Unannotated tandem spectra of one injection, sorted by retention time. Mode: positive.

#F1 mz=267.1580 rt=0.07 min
ms2:
  267.1567: 1.00
  249.1472: 0.17
  244.8844: 0.06
  231.1386: 0.06
  209.1171: 0.26
  191.1072: 0.08
  189.1267: 0.13
  167.1066: 0.15
  149.0961: 0.09
  139.1123: 0.05
  135.0804: 0.07
  127.0753: 0.07
  125.0594: 0.07
  123.0805: 0.08
  121.1011: 0.05
  109.0642: 0.05
  101.0596: 0.15
  99.0440: 0.22
  95.0855: 0.05
  93.0697: 0.08
  71.0495: 0.07
  59.0496: 0.07

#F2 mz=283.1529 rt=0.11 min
ms2:
  283.1508: 1.00
  265.1428: 0.36
  247.1332: 0.13
  189.0904: 0.08
  183.1010: 0.10
  163.0750: 0.36
  161.0964: 0.09
  145.1010: 0.07
  133.0858: 0.24
  123.0808: 0.11
  109.0647: 0.10
  107.0487: 0.09
  101.0594: 0.08
  99.0440: 0.38
  97.1010: 0.10
  95.0853: 0.24
  95.0492: 0.09
  93.0697: 0.09
  89.0597: 0.26
  81.0698: 0.09
  71.0493: 0.10
  59.0496: 0.13

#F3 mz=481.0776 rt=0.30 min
ms2:
  320.0189: 0.06
  319.0183: 0.26
  302.0119: 0.21
  301.0849: 0.02
  301.0101: 1.00
  282.9978: 0.04
  271.0055: 0.03
  258.9960: 0.05
  240.9977: 0.09
  228.9967: 0.22
  221.0511: 0.04
  216.9971: 0.08
  210.9853: 0.05
  203.0399: 0.03
  199.9870: 0.06
  198.9858: 0.61
  185.0291: 0.04
  180.9746: 0.09
  173.0293: 0.04
  155.0187: 0.04
  140.0685: 0.12

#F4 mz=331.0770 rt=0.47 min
ms2:
  304.0877: 0.02
  303.0855: 0.11
  191.0225: 0.04
  179.0339: 0.18
  173.0120: 0.05
  165.0545: 0.04
  163.0392: 0.05
  151.0390: 0.15
  149.0598: 1.00
  147.0441: 0.05
  139.0388: 0.03
  127.0388: 0.02
  123.0440: 0.16
  105.0335: 0.08

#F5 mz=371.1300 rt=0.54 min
ms2:
  371.1310: 0.91
  340.1066: 0.05
  339.1046: 0.53
  267.0808: 0.07
  266.0756: 0.73
  206.0506: 0.08
  205.0474: 1.00
  197.0780: 0.22
  179.1851: 0.03
  157.0839: 0.05
  146.0607: 0.03
  145.0488: 0.04
  140.0682: 0.27
  129.0546: 0.03
  127.0392: 0.04
  115.0386: 0.03
  97.0282: 0.14
  95.0853: 0.03
  85.0286: 0.05
  69.0338: 0.04

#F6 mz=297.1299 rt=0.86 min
ms2:
  297.1299: 1.00
  287.0428: 0.05
  285.0279: 0.04
  279.2307: 0.01
  279.1208: 0.02
  275.0433: 0.02
  269.0328: 0.04
  267.0178: 0.03
  257.0333: 0.16
  253.0006: 0.01
  239.0233: 0.08
  235.1172: 0.01
  234.9906: 0.02
  223.9991: 0.03
  206.0702: 0.02
  199.0640: 0.02
  197.0634: 0.02
  170.0575: 0.30
  125.0953: 0.02
  107.0852: 0.01
  81.0699: 0.04
  69.0338: 0.01

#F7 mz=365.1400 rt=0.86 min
ms2:
  365.1353: 1.00
  268.7886: 0.04
  247.8091: 0.04
  236.0894: 0.04
  223.0444: 0.07
  205.0819: 0.04
  202.7782: 0.04
  183.0545: 0.04
  170.8811: 0.03
  153.0905: 0.05
  144.1119: 0.04
  140.0677: 0.14
  125.0595: 0.04
  123.0433: 0.04
  109.9346: 0.03
  99.0802: 0.07
  97.0284: 0.04
  83.0492: 0.05
  64.9549: 0.03

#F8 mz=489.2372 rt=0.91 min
ms2:
  330.1296: 0.16
  329.1268: 1.00
  312.1183: 0.06
  311.1158: 0.39
  217.0753: 0.09
  205.0382: 0.24
  199.0637: 0.09
  187.0278: 0.29
  169.0171: 0.03
  140.0681: 0.09

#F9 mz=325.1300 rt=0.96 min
ms2:
  325.1252: 1.00
  270.7869: 0.05
  267.8268: 0.04
  151.0753: 0.04
  141.0915: 0.05
  140.0687: 0.05
  109.0649: 0.04
  107.0849: 0.04
  100.0156: 0.04
  99.0438: 0.07
  83.0493: 0.05
  65.9037: 0.03
  59.0495: 0.07
  57.0340: 0.05

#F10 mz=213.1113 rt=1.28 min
ms2:
  213.1098: 1.00
  196.1059: 0.09
  195.1015: 0.79
  177.0910: 0.35
  170.0894: 0.11
  169.0859: 0.90
  167.0339: 0.11
  153.0910: 0.33
  151.0754: 0.45
  150.0633: 0.10
  149.0961: 0.32
  135.0804: 0.20
  133.1011: 0.09
  131.0855: 0.18
  125.0959: 0.07
  125.0598: 0.08
  123.0804: 0.15
  121.1011: 0.13
  109.0648: 0.14
  107.0855: 0.38
  105.0699: 0.08
  93.0698: 0.15

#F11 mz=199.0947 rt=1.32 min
ms2:
  199.0941: 0.71
  182.0895: 0.12
  181.0859: 1.00
  166.0625: 0.12
  163.0753: 0.08
  153.0911: 0.09
  149.0599: 0.06
  140.0468: 0.04
  139.0753: 0.12
  135.0804: 0.13
  123.0440: 0.05
  121.0648: 0.25
  111.0805: 0.12
  109.0648: 0.05
  107.0854: 0.05
  103.0543: 0.05
  99.0440: 0.10
  97.0648: 0.05
  95.0491: 0.21
  93.0699: 0.24
  91.0543: 0.10
  81.0699: 0.04

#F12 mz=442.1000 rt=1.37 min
ms2:
  347.0440: 0.10
  310.0576: 0.03
  293.0619: 0.09
  291.0863: 0.20
  267.0177: 0.05
  243.0538: 0.06
  241.1408: 0.03
  241.1043: 0.08
  227.0222: 0.06
  225.1097: 0.07
  223.0940: 0.13
  189.0072: 0.05
  173.0210: 0.98
  165.0551: 0.10
  161.0207: 0.05
  147.0441: 0.09
  140.0680: 0.09
  140.0422: 0.09
  139.0389: 1.00
  128.9856: 0.06
  123.0440: 0.34
  73.0285: 0.05

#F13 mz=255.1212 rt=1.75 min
ms2:
  255.1203: 0.70
  237.1483: 0.17
  237.1121: 0.36
  219.1368: 0.11
  219.1019: 0.31
  195.1012: 0.11
  191.1066: 0.24
  177.0909: 0.21
  168.0739: 0.11
  167.0703: 1.00
  159.0803: 0.12
  153.0909: 0.11
  149.0961: 0.16
  135.0803: 0.15
  135.0441: 0.13
  125.0599: 0.15
  121.0646: 0.12
  111.0805: 0.14
  109.0648: 0.29
  99.0440: 0.32
  95.0491: 0.14
  71.0494: 0.10

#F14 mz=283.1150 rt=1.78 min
ms2:
  283.1151: 1.00
  266.1444: 0.05
  265.1409: 0.31
  259.0263: 0.02
  247.1324: 0.02
  241.0151: 0.01
  229.1222: 0.01
  207.1018: 0.01
  205.1224: 0.01
  189.0909: 0.01
  183.1013: 0.01
  165.0898: 0.01
  125.0596: 0.01
  123.0805: 0.01
  109.0647: 0.01
  101.0597: 0.01
  99.0441: 0.02
  95.0856: 0.01
  95.0490: 0.01
  71.0494: 0.01

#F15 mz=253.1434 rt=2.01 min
ms2:
  253.1413: 1.00
  235.1326: 0.70
  222.1854: 0.54
  217.1225: 0.71
  195.1014: 0.28
  189.1272: 0.37
  175.1118: 0.45
  135.0804: 0.31
  133.1011: 0.31
  125.0596: 0.30
  123.0804: 0.38
  121.0648: 0.50
  119.0855: 0.36
  109.0648: 0.60
  107.0855: 0.37
  105.0698: 0.29
  99.0440: 0.46
  97.0648: 0.30
  95.0855: 0.31
  95.0491: 0.40
  93.0698: 0.36
  81.0700: 0.31

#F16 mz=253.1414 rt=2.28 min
ms2:
  253.1410: 1.00
  235.1329: 0.21
  217.1224: 0.13
  209.1172: 0.10
  189.1274: 0.10
  175.1118: 0.12
  133.1011: 0.11
  125.0962: 0.10
  125.0598: 0.09
  123.0804: 0.09
  121.0648: 0.08
  119.0855: 0.09
  111.0804: 0.10
  109.1011: 0.09
  109.0648: 0.12
  107.0855: 0.14
  99.0440: 0.10
  95.0855: 0.11
  95.0491: 0.09
  93.0698: 0.10
  85.0649: 0.08
  81.0700: 0.10

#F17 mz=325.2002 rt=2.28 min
ms2:
  325.1972: 1.00
  307.1515: 0.07
  289.1784: 0.06
  165.0910: 0.06
  161.0961: 0.05
  155.1065: 0.05
  149.0962: 0.06
  139.0753: 0.05
  137.0960: 0.06
  125.0961: 0.06
  123.0803: 0.09
  121.0648: 0.05
  111.0804: 0.07
  109.0648: 0.09
  107.0855: 0.06
  99.0440: 0.15
  97.0647: 0.05
  95.0855: 0.07
  95.0491: 0.08
  93.0699: 0.06
  81.0700: 0.05
  71.0494: 0.06

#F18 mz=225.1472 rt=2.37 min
ms2:
  225.1464: 1.00
  207.1380: 0.54
  191.1065: 0.16
  189.1272: 0.12
  167.1067: 0.11
  165.1274: 0.14
  149.0961: 0.20
  147.1167: 0.11
  139.0754: 0.12
  137.0960: 0.17
  123.0803: 0.15
  121.1011: 0.11
  119.0855: 0.12
  111.0804: 0.13
  109.0648: 0.13
  107.0855: 0.12
  105.0334: 0.15
  99.0440: 0.23
  97.0648: 0.10
  95.0855: 0.11
  95.0491: 0.19
  71.0494: 0.16

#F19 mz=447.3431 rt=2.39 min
ms2:
  209.1180: 0.48
  155.1065: 0.45
  153.0908: 0.60
  149.0598: 0.68
  143.1066: 0.63
  135.0804: 0.55
  127.0753: 0.50
  125.0959: 1.00
  125.0597: 0.55
  123.0804: 0.77
  111.0804: 0.41
  109.1011: 0.45
  109.0648: 0.61
  107.0854: 0.72
  99.0440: 0.95
  97.0648: 0.41
  95.0857: 0.48
  95.0490: 0.93
  93.0699: 0.50
  81.0701: 0.48
  71.0494: 0.47
  59.0495: 0.49

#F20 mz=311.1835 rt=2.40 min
ms2:
  311.1823: 0.72
  209.1172: 0.61
  175.1481: 0.46
  171.1166: 0.58
  133.1012: 0.45
  127.0753: 0.43
  125.0960: 0.61
  125.0597: 0.48
  123.0804: 0.48
  121.1011: 0.46
  119.0855: 0.70
  111.0804: 0.48
  109.1012: 0.41
  109.0648: 0.64
  107.0855: 1.00
  105.0698: 0.54
  99.0804: 0.45
  99.0440: 0.80
  95.0855: 0.54
  93.0698: 0.60
  81.0700: 0.52
  71.0494: 0.62

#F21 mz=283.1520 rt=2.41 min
ms2:
  283.1512: 1.00
  265.1429: 0.09
  249.1485: 0.07
  247.1326: 0.07
  231.1377: 0.10
  227.1277: 0.38
  223.1330: 0.12
  191.1065: 0.08
  181.1222: 0.09
  173.0959: 0.07
  163.1117: 0.35
  145.1011: 0.19
  135.1167: 0.23
  121.1012: 0.09
  119.0854: 0.09
  111.0803: 0.07
  107.0855: 0.14
  99.0440: 0.15
  95.0855: 0.16
  95.0491: 0.09
  93.0698: 0.13
  81.0700: 0.08

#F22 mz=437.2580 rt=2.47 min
ms2:
  437.2548: 1.00
  367.2455: 0.03
  275.2000: 0.04
  245.1382: 0.04
  229.1434: 0.04
  167.0700: 0.03
  153.0914: 0.03
  149.0965: 0.03
  133.1013: 0.03
  125.0962: 0.06
  123.0802: 0.04
  121.1013: 0.03
  109.1013: 0.03
  109.0649: 0.04
  107.0855: 0.04
  99.0439: 0.04
  95.0856: 0.05
  95.0493: 0.03
  93.0699: 0.04
  89.0598: 0.03
  81.0700: 0.04
  67.0545: 0.03

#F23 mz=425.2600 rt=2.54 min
ms2:
  351.2152: 0.71
  309.1667: 0.68
  283.1507: 0.69
  165.0905: 0.49
  153.0910: 0.55
  149.0964: 0.48
  135.0803: 0.52
  125.0962: 0.99
  123.0804: 0.70
  123.0426: 0.43
  119.0854: 0.44
  111.0804: 0.44
  109.0648: 0.75
  107.0856: 0.79
  99.0441: 1.00
  97.0649: 0.52
  95.0855: 0.78
  95.0491: 0.85
  93.0699: 0.53
  85.0649: 0.43
  81.0700: 0.54
  71.0494: 0.51

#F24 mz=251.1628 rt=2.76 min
ms2:
  251.1621: 1.00
  233.1534: 0.15
  175.1118: 0.09
  159.1169: 0.10
  145.1012: 0.08
  135.1167: 0.08
  135.0805: 0.08
  133.1012: 0.11
  131.0856: 0.09
  125.0961: 0.08
  123.0804: 0.13
  121.1012: 0.08
  109.0648: 0.09
  107.0856: 0.14
  105.0699: 0.09
  99.0440: 0.11
  95.0855: 0.14
  95.0492: 0.08
  93.0699: 0.16
  85.0649: 0.08
  81.0700: 0.14
  67.0546: 0.10

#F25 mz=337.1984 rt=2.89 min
ms2:
  337.1980: 1.00
  319.1889: 0.03
  210.1119: 0.03
  153.0909: 0.03
  149.0961: 0.02
  145.1010: 0.02
  135.0802: 0.02
  125.0961: 0.03
  123.0803: 0.02
  121.1012: 0.02
  119.0853: 0.02
  109.1012: 0.02
  109.0649: 0.03
  107.0855: 0.03
  105.0335: 0.03
  99.0440: 0.03
  97.0648: 0.02
  95.0854: 0.03
  93.0698: 0.03
  83.0493: 0.02
  81.0700: 0.02
  71.0493: 0.02

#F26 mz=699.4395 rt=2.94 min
ms2:
  388.2080: 0.03
  387.2054: 0.16
  370.1979: 0.16
  369.1942: 1.00
  353.2313: 0.05
  351.1844: 0.08
  333.1727: 0.07
  269.1061: 0.05
  247.0849: 0.05
  229.0747: 0.16

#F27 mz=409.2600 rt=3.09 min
ms2:
  409.2564: 1.00
  335.2191: 0.17
  229.0747: 0.21
  165.0910: 0.13
  149.0962: 0.14
  137.0961: 0.16
  133.1011: 0.14
  127.1117: 0.14
  125.0960: 0.25
  123.0804: 0.18
  119.0855: 0.14
  111.0803: 0.13
  109.1012: 0.16
  109.0648: 0.18
  107.0856: 0.20
  99.0441: 0.29
  95.0855: 0.19
  93.0700: 0.15
  85.0649: 0.21
  83.0494: 0.13
  81.0700: 0.17
  71.0494: 0.17

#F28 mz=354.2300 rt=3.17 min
ms2:
  354.2334: 1.00
  167.1068: 0.44
  166.9563: 0.51
  133.1010: 0.23
  125.0962: 0.48
  123.0805: 0.29
  121.1012: 0.26
  119.0855: 0.24
  118.0320: 0.24
  111.0804: 0.23
  109.1012: 0.35
  107.0855: 0.40
  100.0215: 0.40
  99.0805: 0.31
  99.0441: 0.29
  97.0648: 0.23
  95.0855: 0.48
  95.0492: 0.30
  93.0699: 0.38
  81.0700: 0.45
  71.0858: 0.24
  67.0546: 0.27

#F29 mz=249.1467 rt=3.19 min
ms2:
  249.1464: 1.00
  231.1386: 0.07
  191.1065: 0.05
  163.1117: 0.07
  147.1174: 0.05
  145.1012: 0.06
  135.0805: 0.05
  133.1011: 0.09
  125.0965: 0.07
  123.0805: 0.06
  121.1012: 0.13
  121.0648: 0.09
  119.0856: 0.10
  109.1012: 0.07
  109.0649: 0.07
  107.0857: 0.08
  105.0699: 0.06
  95.0855: 0.10
  95.0491: 0.06
  93.0699: 0.09
  81.0700: 0.11
  67.0546: 0.09

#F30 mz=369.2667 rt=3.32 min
ms2:
  333.2060: 0.53
  277.2159: 0.72
  163.1118: 0.39
  151.1118: 0.70
  135.1169: 0.41
  133.1012: 0.57
  125.0961: 0.76
  123.0804: 0.43
  121.1012: 0.47
  119.0855: 0.46
  109.1012: 1.00
  107.0856: 0.79
  99.0804: 0.99
  99.0441: 0.51
  97.1012: 0.41
  95.0855: 0.83
  93.0699: 0.80
  83.0857: 0.40
  81.0700: 0.89
  79.0544: 0.44
  71.0858: 0.99
  67.0546: 0.88

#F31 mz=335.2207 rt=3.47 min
ms2:
  335.2187: 0.58
  299.2212: 0.14
  243.1952: 0.06
  190.1154: 0.13
  189.1122: 1.00
  171.1017: 0.20
  153.0912: 0.04
  135.0804: 0.04
  126.0995: 0.05
  125.0961: 0.39
  111.0804: 0.04
  109.1012: 0.06
  107.0856: 0.09
  99.0804: 0.14
  97.1012: 0.22
  95.0855: 0.07
  93.0699: 0.05
  85.0649: 0.05
  83.0857: 0.09
  81.0700: 0.08
  71.0858: 0.09
  55.0547: 0.05

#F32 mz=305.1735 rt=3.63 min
ms2:
  305.1719: 0.55
  287.1640: 0.68
  259.1693: 0.39
  221.1174: 0.72
  207.1016: 0.23
  195.1017: 0.26
  179.0703: 0.47
  161.0599: 0.33
  153.0910: 0.32
  135.0804: 0.25
  109.1012: 0.26
  107.0855: 0.33
  97.1011: 0.21
  95.0855: 0.29
  93.0700: 0.46
  85.0648: 0.79
  83.0857: 0.33
  81.0700: 0.35
  69.0702: 0.36
  67.0546: 0.36
  57.0704: 1.00
  55.0547: 0.30

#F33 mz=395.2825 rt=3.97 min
ms2:
  395.2769: 1.00
  163.1115: 0.17
  149.0960: 0.18
  133.1011: 0.19
  127.1116: 0.19
  125.0961: 0.19
  121.1011: 0.19
  119.0856: 0.15
  109.1011: 0.22
  107.0854: 0.23
  105.0699: 0.14
  99.0804: 0.25
  99.0439: 0.22
  97.0648: 0.19
  95.0855: 0.27
  93.0699: 0.21
  89.0597: 0.18
  85.0647: 0.15
  81.0700: 0.22
  71.0858: 0.29
  69.0701: 0.15
  57.0703: 0.15

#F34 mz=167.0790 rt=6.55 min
ms2:
  167.0795: 0.42
  150.0665: 0.02
  148.0870: 0.02
  125.0905: 0.08
  125.0824: 0.14
  125.0712: 0.09
  124.0870: 1.00
  109.0762: 0.02
  87.0441: 0.48
  84.0446: 0.04

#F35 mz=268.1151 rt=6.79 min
ms2:
  268.1150: 0.20
  208.0947: 0.04
  194.0791: 0.06
  187.1160: 0.15
  186.1125: 1.00
  173.1009: 0.06
  172.0970: 0.69
  158.9644: 0.11
  132.9872: 0.04
  102.0630: 0.04
  101.0598: 0.68
  98.9842: 0.08
  90.9767: 0.56
  87.0442: 0.59
  73.0287: 0.05

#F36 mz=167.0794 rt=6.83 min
ms2:
  167.0794: 0.36
  150.0666: 0.03
  149.0822: 0.03
  125.0907: 0.06
  125.0823: 0.15
  125.0712: 0.11
  124.0870: 1.00
  109.0760: 0.03
  87.0442: 0.55
  84.0446: 0.03

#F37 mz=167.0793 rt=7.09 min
ms2:
  167.0794: 0.25
  125.0906: 0.06
  125.0823: 0.11
  125.0710: 0.08
  124.0870: 1.00
  109.0762: 0.03
  88.0475: 0.02
  87.0442: 0.41
  84.0446: 0.03

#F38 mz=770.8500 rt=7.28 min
ms2:
  762.9517: 0.03
  512.3105: 0.03
  502.2061: 0.03
  430.9153: 0.05
  374.2198: 0.03
  362.9268: 0.17
  226.9519: 1.00
  177.9458: 0.03
  158.9644: 0.56
  141.1138: 0.02
  90.9767: 0.45
  59.0495: 0.04

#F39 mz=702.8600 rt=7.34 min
ms2:
  430.9108: 0.02
  362.9276: 0.14
  294.9390: 0.02
  227.9546: 0.06
  226.9516: 1.00
  158.9641: 0.62
  90.9767: 0.48
  87.0441: 0.03
  59.0496: 0.12

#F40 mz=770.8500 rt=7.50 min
ms2:
  749.8391: 0.03
  430.9150: 0.04
  362.9283: 0.21
  353.9571: 0.03
  294.9373: 0.03
  227.9549: 0.02
  226.9518: 1.00
  158.9643: 0.60
  117.9063: 0.02
  90.9767: 0.39
  62.9665: 0.02

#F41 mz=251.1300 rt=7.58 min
ms2:
  251.1261: 1.00
  234.1217: 0.22
  118.9451: 0.08
  93.0696: 0.11
  83.9810: 0.08
  59.0496: 0.14
  56.0503: 0.08

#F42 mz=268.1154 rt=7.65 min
ms2:
  268.1153: 0.27
  208.0944: 0.05
  194.0788: 0.05
  187.1161: 0.08
  186.1125: 1.00
  173.1006: 0.06
  172.0969: 0.66
  158.9641: 0.17
  132.9873: 0.03
  102.0630: 0.04
  101.0597: 0.61
  98.9840: 0.03
  90.9767: 0.62
  88.0475: 0.03
  87.0441: 0.52
  86.0601: 0.03
  69.0702: 0.02
  57.0340: 0.02

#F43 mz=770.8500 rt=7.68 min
ms2:
  430.9130: 0.05
  362.9268: 0.14
  294.9379: 0.03
  227.9548: 0.03
  226.9517: 1.00
  158.9642: 0.60
  90.9767: 0.52

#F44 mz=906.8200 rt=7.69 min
ms2:
  430.9145: 0.11
  362.9268: 0.16
  294.9384: 0.03
  227.9552: 0.03
  226.9518: 1.00
  158.9642: 0.57
  90.9767: 0.47

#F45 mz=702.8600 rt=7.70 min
ms2:
  430.9139: 0.02
  362.9267: 0.14
  294.9382: 0.04
  227.9551: 0.03
  226.9517: 1.00
  158.9642: 0.59
  90.9767: 0.55

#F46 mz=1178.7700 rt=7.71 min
ms2:
  430.9147: 0.10
  362.9271: 0.16
  226.9517: 1.00
  158.9643: 0.40
  90.9768: 0.30

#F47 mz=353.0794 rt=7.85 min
ms2:
  272.2770: 0.06
  266.9112: 0.10
  248.9009: 0.23
  232.9282: 0.10
  231.1428: 0.10
  230.1399: 1.00
  220.9063: 0.07
  193.9082: 0.06
  139.8591: 0.05
  127.0749: 0.05
  124.0876: 0.09
  109.9517: 0.06
  107.8658: 0.05
  95.0855: 0.06
  90.9766: 0.08
  81.9601: 0.04
  81.0186: 0.05

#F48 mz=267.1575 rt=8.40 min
ms2:
  267.1568: 1.00
  250.1503: 0.04
  249.1483: 0.27
  244.8852: 0.11
  231.1370: 0.13
  209.1176: 0.25
  207.1373: 0.05
  191.1064: 0.10
  189.1269: 0.10
  173.0962: 0.10
  167.1066: 0.05
  149.0960: 0.05
  135.0806: 0.06
  127.0751: 0.05
  121.1011: 0.05
  121.0646: 0.05
  99.0438: 0.21
  95.0853: 0.05
  85.0649: 0.05
  81.0700: 0.05
  71.0495: 0.04
  59.0496: 0.11

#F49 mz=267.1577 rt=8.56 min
ms2:
  267.1566: 1.00
  249.1477: 0.19
  231.1379: 0.15
  213.1264: 0.05
  209.1172: 0.26
  207.1375: 0.06
  191.1066: 0.10
  189.1272: 0.06
  167.1064: 0.06
  147.1164: 0.06
  133.1010: 0.05
  127.0757: 0.06
  125.0593: 0.05
  123.0803: 0.05
  109.0647: 0.06
  107.0852: 0.05
  101.0594: 0.05
  99.0439: 0.28
  97.0649: 0.05
  95.0852: 0.10
  93.0701: 0.05
  59.0496: 0.13

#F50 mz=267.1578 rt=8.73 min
ms2:
  267.1566: 1.00
  249.1480: 0.08
  231.1375: 0.09
  209.1168: 0.17
  191.1065: 0.10
  189.1273: 0.04
  173.0963: 0.04
  171.1167: 0.04
  167.1067: 0.04
  151.0753: 0.04
  149.0963: 0.05
  125.0599: 0.04
  123.0807: 0.05
  121.1013: 0.11
  119.0851: 0.03
  109.1007: 0.04
  109.0646: 0.04
  107.0854: 0.06
  99.0441: 0.19
  93.0698: 0.05
  81.0700: 0.04
  59.0496: 0.05

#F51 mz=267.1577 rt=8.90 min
ms2:
  267.1566: 1.00
  249.1481: 0.13
  231.1381: 0.06
  209.1175: 0.18
  191.1069: 0.12
  189.1272: 0.06
  171.1165: 0.06
  167.1071: 0.05
  135.0804: 0.04
  127.0751: 0.04
  125.0602: 0.05
  123.0807: 0.04
  109.0648: 0.06
  107.0857: 0.12
  99.0441: 0.15
  97.0648: 0.04
  95.0856: 0.11
  93.0702: 0.04
  85.0650: 0.04
  81.0701: 0.06
  71.0494: 0.05
  59.0496: 0.10

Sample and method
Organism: Homo sapiens
Mass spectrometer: Q Exactive
Run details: material: oral cavity swab; method: C18 reverse phase, positive ESI, Q Exactive; time: day 4; extract: ethanol-water (9:1)
